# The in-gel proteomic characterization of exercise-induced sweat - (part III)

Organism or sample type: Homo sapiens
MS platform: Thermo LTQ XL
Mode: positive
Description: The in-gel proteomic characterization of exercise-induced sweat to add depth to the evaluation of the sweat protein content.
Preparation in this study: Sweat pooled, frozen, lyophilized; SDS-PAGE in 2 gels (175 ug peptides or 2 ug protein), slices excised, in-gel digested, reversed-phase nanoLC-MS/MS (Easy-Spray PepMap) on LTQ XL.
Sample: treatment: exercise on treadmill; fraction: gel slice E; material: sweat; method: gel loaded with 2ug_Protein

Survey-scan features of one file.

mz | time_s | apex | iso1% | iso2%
1096.277 | 2643 | 6.0e5 | - | -
1096.076 | 2643 | 3.8e5 | 51 | -
930.150 | 2647 | 3.4e6 | 99 | -
929.983 | 2647 | 1.8e6 | 202 | -
1115.980 | 2647 | 1.1e6 | 23 | -
1116.180 | 2647 | 8.6e5 | - | -
809.066 | 2647 | 7.3e5 | 119 | -
1115.779 | 2647 | 6.9e5 | 73 | -
1116.587 | 2647 | 5.9e5 | - | -
801.741 | 2651 | 6.9e7 | 133 | -
1196.605 | 2651 | 1.9e7 | 67 | 22
1202.107 | 2651 | 1.3e7 | 127 | -
748.361 | 2651 | 9.0e6 | 37 | 10
580.271 | 2651 | 9.0e6 | 26 | 4
547.766 | 2651 | 8.5e6 | 58 | -
1309.688 | 2651 | 7.1e6 | 67 | 24
939.467 | 2651 | 7.0e6 | 48 | 15
604.308 | 2651 | 6.7e6 | 56 | -
895.429 | 2651 | 6.3e6 | 46 | 16
1380.725 | 2651 | 5.1e6 | 75 | 34
1139.583 | 2651 | 4.9e6 | 63 | 26
512.247 | 2651 | 4.3e6 | 55 | -
1094.525 | 2651 | 4.0e6 | 62 | -
1052.551 | 2651 | 3.5e6 | 55 | 17
796.069 | 2651 | 3.2e6 | 114 | -
481.203 | 2651 | 2.4e6 | 19 | -
1023.488 | 2651 | 2.3e6 | 58 | 14
632.818 | 2651 | 2.2e6 | 86 | -
469.255 | 2651 | 2.2e6 | 21 | -
597.313 | 2651 | 2.1e6 | 29 | 21
825.423 | 2651 | 2.1e6 | 41 | 10
448.218 | 2651 | 1.8e6 | 40 | -
732.876 | 2651 | 1.7e6 | 74 | -
676.334 | 2651 | 1.6e6 | 62 | -
710.397 | 2651 | 1.6e6 | 37 | -
1508.783 | 2651 | 1.3e6 | 72 | 33
795.738 | 2651 | 1.3e6 | - | -
723.871 | 2651 | 1.3e6 | 91 | -
1213.097 | 2651 | 1.2e6 | 123 | -
655.347 | 2651 | 1.2e6 | 77 | -
